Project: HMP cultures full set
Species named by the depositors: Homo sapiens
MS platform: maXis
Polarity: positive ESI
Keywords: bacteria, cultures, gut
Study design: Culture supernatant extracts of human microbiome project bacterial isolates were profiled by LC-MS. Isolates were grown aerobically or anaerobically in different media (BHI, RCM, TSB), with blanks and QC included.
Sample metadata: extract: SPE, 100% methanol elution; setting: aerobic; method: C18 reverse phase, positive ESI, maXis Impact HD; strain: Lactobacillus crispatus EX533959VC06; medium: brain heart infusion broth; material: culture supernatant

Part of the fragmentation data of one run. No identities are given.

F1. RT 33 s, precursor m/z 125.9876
# ProductMz, height
81.036, 7
84.960, 100
96.971, 7
96.998, 5
97.054, 7
105.026, 7
106.980, 7
107.980, 7
108.042, 6
109.028, 16
109.063, 7
110.012, 7
120.978, 7
125.988, 6

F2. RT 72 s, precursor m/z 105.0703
# ProductMz, height
90.019, 17
98.975, 11
105.067, 100

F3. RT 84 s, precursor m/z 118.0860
# ProductMz, height
97.989, 10
99.666, 5
112.531, 11
118.087, 100

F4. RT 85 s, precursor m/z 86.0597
# ProductMz, height
84.961, 9
85.039, 10
86.060, 100

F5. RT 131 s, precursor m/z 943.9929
# ProductMz, height
137.019, 10
240.931, 6
314.872, 7
334.931, 8
388.900, 9
402.867, 10
444.757, 8
502.749, 6
540.730, 7
559.047, 6
616.910, 8
700.972, 7
832.982, 7
943.993, 100

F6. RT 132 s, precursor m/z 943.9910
# ProductMz, height
204.929, 5
237.076, 4
267.116, 6
325.909, 4
381.031, 5
444.776, 5
480.707, 5
528.919, 4
556.873, 9
575.001, 5
575.847, 5
628.939, 4
704.868, 4
943.991, 100

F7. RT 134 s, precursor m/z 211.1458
# ProductMz, height
84.961, 5
86.083, 3
86.097, 7
98.057, 4
99.095, 3
114.083, 5
126.077, 4
143.998, 3
144.130, 3
153.079, 3
154.075, 10
183.147, 6
194.088, 3
211.146, 100

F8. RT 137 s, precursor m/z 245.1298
# ProductMz, height
86.099, 10
102.096, 12
120.062, 21
137.034, 11
148.077, 9
154.074, 18
205.105, 12
214.066, 10
217.133, 9
218.142, 10
219.019, 8
228.131, 5
228.236, 11
245.131, 100

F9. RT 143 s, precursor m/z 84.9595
# ProductMz, height
84.045, 85
84.957, 100
85.023, 46

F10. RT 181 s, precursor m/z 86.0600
# ProductMz, height
84.958, 13
86.060, 100

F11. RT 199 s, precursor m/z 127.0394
# ProductMz, height
81.032, 9
82.066, 4
84.960, 16
108.046, 4
109.027, 20
109.047, 4
127.040, 100

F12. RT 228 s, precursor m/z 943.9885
# ProductMz, height
208.941, 4
233.127, 5
267.123, 5
288.905, 4
300.741, 4
402.740, 5
463.980, 5
638.336, 5
639.227, 4
658.744, 4
706.218, 7
751.334, 6
941.255, 5
943.993, 100

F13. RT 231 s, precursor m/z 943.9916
# ProductMz, height
82.944, 9
140.065, 6
150.965, 6
275.920, 7
332.052, 8
340.934, 7
390.863, 8
446.893, 9
448.830, 7
463.099, 6
564.948, 8
641.873, 7
748.761, 7
943.988, 100

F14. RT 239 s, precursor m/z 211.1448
# ProductMz, height
86.095, 6
98.061, 5
114.093, 8
124.078, 4
136.123, 4
138.127, 10
153.069, 7
154.073, 6
166.128, 3
180.932, 3
183.145, 10
184.150, 3
195.112, 4
211.146, 100

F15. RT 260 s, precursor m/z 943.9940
# ProductMz, height
108.038, 6
132.989, 6
145.047, 11
220.108, 7
233.128, 6
320.835, 7
360.819, 6
429.327, 6
590.941, 9
598.329, 8
637.482, 8
639.906, 6
740.894, 8
943.994, 100

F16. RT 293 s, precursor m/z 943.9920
# ProductMz, height
80.946, 12
203.056, 8
251.138, 7
260.088, 11
292.919, 10
363.824, 9
477.416, 6
490.820, 7
578.149, 8
578.946, 7
650.962, 11
674.842, 9
770.649, 8
943.994, 100

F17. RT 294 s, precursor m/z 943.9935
# ProductMz, height
206.974, 5
219.111, 5
268.118, 5
332.105, 5
418.402, 6
427.784, 5
460.733, 5
480.838, 7
503.911, 6
552.968, 5
557.991, 7
714.800, 6
885.691, 5
943.989, 100

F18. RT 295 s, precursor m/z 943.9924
# ProductMz, height
201.031, 8
237.157, 11
251.101, 8
337.070, 13
348.909, 9
373.869, 7
425.092, 8
536.844, 8
539.744, 12
564.022, 7
614.843, 12
718.271, 11
726.751, 8
943.987, 100

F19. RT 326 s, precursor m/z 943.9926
# ProductMz, height
233.133, 9
267.107, 8
274.878, 10
376.921, 9
430.998, 10
454.941, 8
478.826, 8
586.954, 8
608.679, 9
649.043, 12
740.655, 9
820.909, 11
902.548, 12
943.995, 100

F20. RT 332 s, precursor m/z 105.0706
# ProductMz, height
79.053, 5
105.069, 100

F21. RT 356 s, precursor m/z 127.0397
# ProductMz, height
84.959, 39
86.956, 8
93.022, 5
100.995, 5
102.949, 4
108.044, 9
109.028, 32
110.033, 3
115.007, 4
127.041, 100

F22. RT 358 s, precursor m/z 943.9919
# ProductMz, height
237.129, 6
274.010, 6
274.981, 9
332.967, 9
366.939, 6
372.868, 6
410.977, 6
461.936, 12
462.906, 8
466.947, 7
574.555, 9
638.486, 7
689.095, 6
943.983, 100

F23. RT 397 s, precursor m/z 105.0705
# ProductMz, height
79.054, 4
105.070, 100

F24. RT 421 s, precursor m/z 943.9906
# ProductMz, height
276.093, 9
307.964, 10
357.007, 11
406.719, 8
456.803, 7
505.875, 7
507.852, 10
587.815, 6
620.568, 8
635.918, 9
639.982, 9
714.008, 7
884.650, 8
944.001, 100

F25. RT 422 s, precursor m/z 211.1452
# ProductMz, height
84.960, 4
86.098, 12
87.100, 3
98.047, 4
105.034, 4
114.092, 9
127.086, 4
136.932, 4
154.076, 13
156.083, 5
159.017, 3
165.017, 4
183.149, 11
211.145, 100

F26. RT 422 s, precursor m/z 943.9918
# ProductMz, height
211.030, 8
230.811, 8
290.912, 11
353.949, 10
465.876, 8
498.492, 15
525.707, 9
530.587, 8
554.703, 12
592.745, 13
638.981, 11
710.289, 10
766.991, 10
943.984, 100

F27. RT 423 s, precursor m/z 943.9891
# ProductMz, height
203.054, 10
249.063, 9
267.115, 10
292.883, 8
316.966, 8
319.961, 8
409.169, 8
516.810, 7
530.261, 11
566.513, 8
643.675, 7
703.465, 8
877.771, 8
943.991, 100

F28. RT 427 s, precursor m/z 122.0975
# ProductMz, height
76.930, 7
88.022, 10
95.044, 10
103.057, 11
104.011, 6
105.072, 100
106.073, 10
106.129, 6
109.037, 3
122.099, 26

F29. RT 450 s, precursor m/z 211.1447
# ProductMz, height
84.962, 3
86.094, 10
98.060, 6
100.070, 2
128.072, 4
137.095, 3
138.126, 10
169.097, 3
171.981, 2
183.158, 4
184.158, 2
186.967, 3
202.070, 3
211.147, 100

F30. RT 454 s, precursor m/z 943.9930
# ProductMz, height
200.069, 9
286.949, 13
314.937, 12
346.364, 10
432.705, 11
456.790, 9
490.758, 12
556.782, 10
589.908, 15
638.751, 12
668.752, 15
773.119, 11
843.142, 12
943.989, 100

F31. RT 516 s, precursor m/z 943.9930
# ProductMz, height
155.059, 7
167.035, 11
219.115, 8
320.897, 9
336.839, 7
540.684, 8
614.267, 7
632.886, 8
638.880, 10
701.858, 8
726.245, 8
747.872, 7
902.482, 8
943.989, 100

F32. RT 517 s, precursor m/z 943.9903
# ProductMz, height
193.098, 12
202.920, 8
241.928, 10
302.999, 12
336.971, 8
352.003, 12
410.820, 12
440.985, 9
573.362, 8
635.414, 9
706.729, 8
815.986, 9
868.691, 9
943.989, 100

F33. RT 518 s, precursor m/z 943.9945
# ProductMz, height
129.018, 11
185.048, 13
267.122, 10
290.038, 10
356.926, 9
380.748, 11
399.922, 12
462.991, 11
480.849, 12
507.963, 11
669.585, 11
676.759, 10
827.870, 11
943.989, 100

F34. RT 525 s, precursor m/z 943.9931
# ProductMz, height
274.943, 6
407.742, 11
510.757, 7
523.878, 7
640.821, 9
644.005, 6
654.005, 6
680.804, 8
697.009, 6
751.774, 14
756.472, 6
781.723, 7
799.597, 7
943.985, 100

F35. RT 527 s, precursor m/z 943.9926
# ProductMz, height
196.959, 9
233.130, 11
268.966, 9
276.136, 8
316.796, 11
320.941, 9
344.949, 11
418.886, 8
499.018, 13
599.621, 13
693.962, 10
733.946, 12
902.004, 9
943.989, 100

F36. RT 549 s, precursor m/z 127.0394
# ProductMz, height
81.039, 4
84.960, 47
98.060, 5
106.024, 4
108.042, 8
109.031, 25
110.060, 5
125.007, 7
127.040, 100

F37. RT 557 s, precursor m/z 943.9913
# ProductMz, height
203.051, 15
251.005, 14
330.774, 15
378.803, 9
388.909, 9
482.190, 10
524.752, 12
550.858, 11
584.690, 12
598.776, 9
694.859, 10
712.248, 10
713.744, 10
943.979, 100

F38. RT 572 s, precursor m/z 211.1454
# ProductMz, height
84.962, 4
86.097, 11
92.002, 4
98.058, 5
114.093, 12
125.987, 4
136.991, 2
140.145, 3
153.098, 3
157.027, 2
166.121, 4
183.146, 6
211.146, 100

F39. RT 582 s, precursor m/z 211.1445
# ProductMz, height
84.962, 3
86.098, 14
99.993, 3
107.088, 3
111.066, 3
125.984, 3
139.053, 2
154.078, 12
156.981, 3
158.938, 4
164.981, 4
183.112, 2
183.153, 4
211.145, 100
